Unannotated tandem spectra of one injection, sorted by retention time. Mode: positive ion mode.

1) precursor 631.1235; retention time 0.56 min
S over 25%:
175.0219; 327.0549
M 5 to 25%:
176.0222; 193.0331; 328.0559
W up to 5%:
153.0424; 159.0263; 233.0671; 235.0729; 445.2775

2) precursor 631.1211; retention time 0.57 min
S over 25%:
175.0219; 327.0536
M 5 to 25%:
176.0208; 193.0341; 328.0559
W up to 5%:
179.0843; 189.0579; 272.0018; 324.0530; 333.0828; 479.1176; 495.0477

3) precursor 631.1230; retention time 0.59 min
S over 25%:
175.0224; 327.0559
M 5 to 25%:
193.0349; 328.0578
W up to 5%:
117.0727; 176.0364; 189.0704; 194.0329; 232.9939; 236.0454; 296.9777; 326.9333; 333.9922; 369.1211; 384.0298; 407.0924; 414.9987; 482.0569; 508.0925

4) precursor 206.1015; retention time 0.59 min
S over 25%:
160.0980; 189.0981; 206.0995
M 5 to 25%:
82.0634; 84.9594; 114.0848; 115.0930; 116.1056; 118.0847; 130.0862; 131.0456; 133.0553; 134.0609; 142.9430; 144.0785; 156.9610; 159.0638; 159.1077; 161.0104; 161.0703; 180.0020; 186.9498; 188.9638; 197.0376

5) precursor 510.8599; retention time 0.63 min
S over 25%:
510.8606
M 5 to 25%:
116.0733; 126.0516; 136.0750; 137.0457; 198.0712; 222.0865; 257.0405; 276.0982; 288.1640; 308.0173; 309.0984; 313.0503; 329.7393; 330.0509; 347.0125; 353.0457; 361.1035; 367.0824; 376.0362; 400.0371; 406.2017; 412.8590; 423.1322; 432.2534; 438.9555; 460.0019; 488.1642; 490.1516; 508.0382; 509.0855; 509.2194
W up to 5%:
269.0851; 363.9786; 397.1592; 468.0556

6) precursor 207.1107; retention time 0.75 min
S over 25%:
116.1051; 160.0972; 189.1033; 207.1109
M 5 to 25%:
133.0519; 134.0613; 135.0655; 142.0911; 161.0702; 161.1038; 190.1016
W up to 5%:
85.0607; 85.0746; 88.0372; 90.9445; 104.0364; 106.9822; 112.0874; 117.8798; 127.0958; 132.0405; 152.0745; 166.0913; 170.0885; 172.1046; 188.0861; 199.0213

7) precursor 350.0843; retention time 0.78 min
S over 25%:
174.0514; 350.0835
M 5 to 25%:
140.0685; 145.9634; 145.9978; 146.0631; 147.0774; 163.0381; 165.0339; 175.0493; 176.0855; 182.1158; 189.0819; 214.1036; 216.0082; 219.0535; 234.1327; 245.1086; 261.0648; 279.1141; 293.0379; 302.0941; 304.1354; 328.0176; 329.0489; 332.0291; 332.7961; 333.1615; 334.1764
W up to 5%:
163.0711; 228.0044; 235.1091; 256.1138; 314.1027

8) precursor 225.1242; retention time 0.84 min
S over 25%:
165.1031; 225.1236
M 5 to 25%:
103.9526; 112.0823; 135.0931; 137.1088; 140.0721; 141.1008; 150.0877; 154.0974; 155.0896; 161.0697; 164.1050; 172.0877; 180.1518; 181.1440; 186.0181; 189.1003; 190.0547; 206.1255; 207.1151; 208.1028; 208.1399; 209.1268; 218.1537
W up to 5%:
123.0323; 144.9512; 197.1268; 211.0083; 223.1090

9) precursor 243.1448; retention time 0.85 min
S over 25%:
112.0899; 115.0879; 147.0406; 167.1152; 179.1171; 185.1312; 186.0807; 210.1190; 227.1445; 243.1414
M 5 to 25%:
88.0683; 97.0227; 112.0416; 114.1035; 122.0789; 128.0696; 128.0841; 130.1006; 155.0291; 161.0692; 169.0829; 174.1241; 182.1346; 183.0583; 183.1835; 197.1354; 198.1065; 209.1278; 225.0887; 226.1172

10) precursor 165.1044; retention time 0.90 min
S over 25%:
165.1028
W up to 5%:
74.9519; 83.0603; 109.0608; 116.0571; 119.0674; 123.9003; 127.0820; 128.0817; 137.0621; 146.9756; 147.0473; 147.0744; 150.1024

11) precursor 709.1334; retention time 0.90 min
S over 25%:
622.0261
M 5 to 25%:
88.1122; 179.1172; 225.9345; 233.0536; 245.9386; 250.9195; 267.9371; 269.0495; 294.0572; 381.1896; 385.1055; 391.1746; 414.9773; 455.9869; 475.9850; 494.1507; 531.7342; 540.0154; 552.7832; 597.9699; 621.9223; 621.9698; 623.0377; 624.0410; 625.0448; 652.8017; 663.6309
W up to 5%:
196.9177; 328.9387; 433.8986; 477.9904; 492.0438; 561.1233; 610.4703; 616.1745

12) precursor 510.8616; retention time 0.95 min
S over 25%:
510.8634
M 5 to 25%:
152.0680; 154.0196; 163.0870; 189.1206; 243.1024; 246.0874; 263.0594; 285.1177; 291.9922; 340.0302; 362.8537; 412.8935; 489.8782; 509.2205
W up to 5%:
314.1985; 421.1358; 438.9914; 469.0459

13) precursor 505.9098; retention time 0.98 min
S over 25%:
235.0708
M 5 to 25%:
193.0581; 236.0764; 488.8792
W up to 5%:
151.0670; 175.0455; 236.1143; 328.2072; 361.9692; 448.9901

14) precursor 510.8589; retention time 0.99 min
S over 25%:
510.8618
M 5 to 25%:
147.0316; 170.0304; 185.1271; 205.0939; 208.0234; 226.0413; 237.0705; 251.0598; 251.1885; 280.0123; 285.1236; 288.9673; 297.1401; 298.9912; 307.9509; 308.9208; 315.1454; 317.1555; 326.1085; 335.1576; 349.0107; 356.9584; 384.0562; 409.1581; 424.0477; 442.5305; 490.2108; 496.2092
W up to 5%:
372.9763

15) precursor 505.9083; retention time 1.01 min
S over 25%:
235.0711
M 5 to 25%:
193.0633; 236.0725; 361.9731; 488.8840
W up to 5%:
194.0419; 259.0563; 309.0639; 382.0672

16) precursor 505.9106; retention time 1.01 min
S over 25%:
235.0716
M 5 to 25%:
193.0626; 194.0470; 236.0748; 361.9759; 488.8834; 489.8827
W up to 5%:
237.0736

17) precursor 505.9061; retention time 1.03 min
S over 25%:
235.0709
M 5 to 25%:
193.0601; 194.0473; 236.0762; 251.0665; 488.8796
W up to 5%:
233.0605; 361.9612

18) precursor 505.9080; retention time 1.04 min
S over 25%:
235.0712; 488.8800
M 5 to 25%:
193.0592; 236.0758
W up to 5%:
251.0644; 361.9793

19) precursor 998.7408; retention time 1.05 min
S over 25%:
510.8610
M 5 to 25%:
229.0979; 235.0728; 327.1147; 420.9220; 425.1643; 477.9274; 511.8581; 566.7820; 573.0988; 912.9171; 933.5116; 977.9719
W up to 5%:
172.8811; 288.0042; 314.9587; 323.1312; 346.3676; 350.0722; 354.9985; 487.8536; 503.8817; 514.3055; 535.7637; 636.7730; 675.3176; 744.3644; 783.7147; 787.7132; 838.8568; 940.0906

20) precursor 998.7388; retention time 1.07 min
S over 25%:
510.8619
M 5 to 25%:
140.0671; 173.1085; 174.0542; 193.0612; 207.0557; 211.0459; 326.9094; 415.3127; 442.3035; 509.5543; 550.4735; 599.0220; 627.5848; 635.9046; 636.7546; 638.3860; 642.8696; 914.9561
W up to 5%:
347.0946; 510.7896; 546.9170; 584.9468; 604.9124; 676.3773; 692.7495; 721.6750; 798.2371; 904.8973

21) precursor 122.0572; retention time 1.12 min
S over 25%:
122.0567
M 5 to 25%:
84.0759; 95.0157; 99.9856; 120.0279

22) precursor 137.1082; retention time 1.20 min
S over 25%:
137.1077
M 5 to 25%:
98.0175; 105.0512; 107.9366
W up to 5%:
120.0429; 125.0023

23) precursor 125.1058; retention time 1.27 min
S over 25%:
84.9587; 125.1065
M 5 to 25%:
97.9868; 102.9716; 116.9994; 122.0192

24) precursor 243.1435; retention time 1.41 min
S over 25%:
112.0856; 243.1416
M 5 to 25%:
94.0614; 101.0345; 106.0300; 111.9376; 113.0685; 125.1053; 128.0816; 131.9737; 138.1110; 140.1013; 158.0981; 178.0982; 181.0967; 190.0991; 197.1270; 199.1199
W up to 5%:
97.0629; 113.0538; 113.0906; 133.0186; 137.1070; 140.0791; 144.0792; 144.1203; 163.0917; 167.1040; 170.9170; 174.9839; 180.1373; 183.1011; 187.9144; 204.0204; 226.0809; 228.1295

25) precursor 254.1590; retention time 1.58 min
S over 25%:
195.1129; 254.1600
M 5 to 25%:
87.0389; 108.0514; 113.0556; 125.1058; 166.1054; 167.1199; 175.9753; 179.1421; 194.1192; 196.1215; 197.1280; 210.1318; 211.9734; 213.8623; 223.1477; 225.0205; 225.0557; 226.0371; 226.2263; 234.7708; 234.9315; 234.9582; 236.1364; 237.1335; 239.1569; 240.0686

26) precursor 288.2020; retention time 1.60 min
S over 25%:
288.2004
M 5 to 25%:
85.0760; 86.0772; 112.0884; 114.1037; 121.1018; 128.0445; 139.0085; 155.0221; 158.0396; 160.1425; 166.0946; 171.0976; 172.0723; 182.1319; 185.0915; 186.0798; 197.1036; 201.9831; 207.1020; 210.1011; 214.0916; 229.0962; 231.0581; 236.9456; 248.9874; 251.0911; 271.1780; 272.1156; 272.1997
W up to 5%:
114.0529; 138.9634; 183.1528; 267.0402

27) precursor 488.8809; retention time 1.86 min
S over 25%:
193.0594; 235.0714
M 5 to 25%:
106.0384; 186.0703; 194.0514; 236.0436; 236.0739; 340.0320; 353.0210; 357.2352; 363.1309; 394.1397; 405.1274; 487.2057
W up to 5%:
90.0550; 152.0676; 181.9564; 183.9995; 193.9203; 234.8242; 248.0952; 249.0881; 255.0786; 306.0146; 306.0431; 325.1373; 349.0517; 355.1948; 375.2542; 378.8690; 392.0664; 415.2353; 453.0906; 468.0828; 468.1525

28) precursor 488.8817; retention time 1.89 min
S over 25%:
235.0704
M 5 to 25%:
193.0610; 194.0603; 236.0732; 277.9488
W up to 5%:
149.0670; 189.0650; 223.9974; 251.0908

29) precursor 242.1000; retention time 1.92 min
S over 25%:
242.1009
M 5 to 25%:
84.0427; 114.0666; 128.0768; 128.1059; 137.1040; 163.0933; 191.0486; 193.0666; 196.0869; 197.1415; 227.0984; 238.0709
W up to 5%:
88.0702; 97.0774; 100.0742; 103.1191; 105.0096; 130.0455; 136.9642; 140.0424; 140.0662; 158.9947; 161.0494; 162.0999; 167.0826; 173.0368; 174.0003; 175.0534; 180.1060; 195.1468; 196.1103; 198.1070; 208.0949; 213.0047; 216.0259

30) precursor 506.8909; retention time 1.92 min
S over 25%:
235.0716
M 5 to 25%:
193.0615; 236.0737; 506.8931
W up to 5%:
194.0425; 251.0689; 361.9714; 470.8724

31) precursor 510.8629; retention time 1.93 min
S over 25%:
510.8641
M 5 to 25%:
173.0153; 186.0884; 191.1259; 226.0528; 236.0694; 237.0852; 276.0743; 317.2959; 383.0117; 389.1319; 442.1300
W up to 5%:
170.0618; 227.1087; 253.0406; 253.0722; 271.0797; 284.1093; 285.1339; 286.1094; 294.0972; 294.9832; 306.1657; 316.0652; 346.1689; 359.1982; 374.0807; 375.2041; 386.0632; 447.0825; 474.4804; 490.8947; 493.1711; 501.0093; 507.9581; 508.1624

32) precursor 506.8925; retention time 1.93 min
S over 25%:
235.0708
M 5 to 25%:
193.0602; 236.0751; 361.9761; 488.8773
W up to 5%:
506.8984

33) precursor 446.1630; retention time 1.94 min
S over 25%:
220.1169; 446.1616
M 5 to 25%:
120.0813; 173.0716; 175.1295; 186.0788; 193.0265; 202.1016; 212.0567; 219.0766; 242.1013; 246.1142; 261.0806; 265.1202; 277.1182; 294.1156; 298.2275; 331.2357; 337.0749; 343.2182; 347.0924; 359.1139; 360.0858; 360.1125; 371.1238; 401.1673; 407.1187; 407.1508; 409.1570; 425.1596; 441.6778
W up to 5%:
175.1097; 193.0862; 209.1023; 217.0992; 263.1063

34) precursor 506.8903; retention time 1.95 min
S over 25%:
235.0718
M 5 to 25%:
193.0587; 236.0748; 251.0654; 361.9701; 488.8824; 506.8931
W up to 5%:
489.8897

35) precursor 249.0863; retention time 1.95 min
S over 25%:
249.0849
M 5 to 25%:
83.0564; 131.0890; 160.0878; 187.0987; 188.1107; 202.1073; 203.0834; 203.1144; 205.1111; 207.1613; 227.1105; 231.0581; 231.1203; 234.0541
W up to 5%:
118.9420; 132.0562; 135.0291; 138.1104; 140.9619; 141.0207; 159.0936; 177.0450; 193.0381

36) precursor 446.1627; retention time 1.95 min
S over 25%:
220.1175; 446.1675
M 5 to 25%:
90.0538; 121.0288; 143.0826; 149.0988; 153.0496; 177.0577; 180.0763; 193.0128; 202.0846; 205.9823; 227.1450; 256.0801; 312.0963; 317.1396; 347.0944; 349.1352; 360.1224; 361.9080; 377.4446; 380.4520; 403.2261; 407.1425; 409.1443; 426.1725; 430.1841
W up to 5%:
132.0640; 174.0887; 198.0912; 225.0899; 248.0774; 258.1256; 297.0616; 306.0860; 320.1437

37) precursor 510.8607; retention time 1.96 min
S over 25%:
510.8612
M 5 to 25%:
86.0965; 209.0886; 228.0770; 236.0750; 250.1335; 276.0807; 293.0627; 294.1089; 303.1232; 348.1027; 499.8878
W up to 5%:
130.0822; 147.0441; 155.0803; 173.0671; 197.1256; 210.0462; 218.0779; 235.1136; 237.0778; 258.1842; 270.0945; 284.1078; 286.1856; 303.0405; 312.9075; 350.1818; 361.0749; 376.4060; 444.0957; 458.9495; 459.1473; 462.1180; 485.2344; 491.1159

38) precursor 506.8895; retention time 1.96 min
S over 25%:
235.0714
M 5 to 25%:
193.0610; 236.0727; 251.0692; 488.8779; 506.8925
W up to 5%:
194.0596; 361.9851

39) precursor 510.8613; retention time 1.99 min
S over 25%:
510.8630
M 5 to 25%:
170.9390; 189.0620; 209.9910; 231.0890; 236.0761; 249.1706; 266.9487; 271.0673; 284.1093; 349.9463; 444.1072; 489.0073
W up to 5%:
157.0462; 174.0935; 175.0321; 215.1349; 236.0408; 237.0673; 257.0256; 258.0356; 277.1734; 325.1031; 326.1331; 360.9693; 377.0542; 395.2567; 405.2935; 409.1834; 429.8590; 435.1234; 437.1180; 452.1461; 478.4066; 486.2754; 490.9066

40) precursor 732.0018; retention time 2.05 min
S over 25%:
114.0650; 244.1296
M 5 to 25%:
115.0509; 245.1291
W up to 5%:
97.0280; 175.0359; 180.1119; 185.1074; 202.0839; 220.0851; 229.1168; 235.0713; 246.0870; 246.1257; 316.9780; 374.9819; 424.1725; 462.1368; 496.4510; 529.2224; 685.6384

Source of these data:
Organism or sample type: Homo sapiens
Instrument: maXis
Study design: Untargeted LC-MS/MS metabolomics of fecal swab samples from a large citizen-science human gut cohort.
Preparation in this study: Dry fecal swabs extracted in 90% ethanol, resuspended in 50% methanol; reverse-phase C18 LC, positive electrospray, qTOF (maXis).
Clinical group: unhealthy (not otherwise specified)
Extract: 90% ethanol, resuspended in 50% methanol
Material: feces
Study: AmericanGut3K dataset
Keywords: Fecal
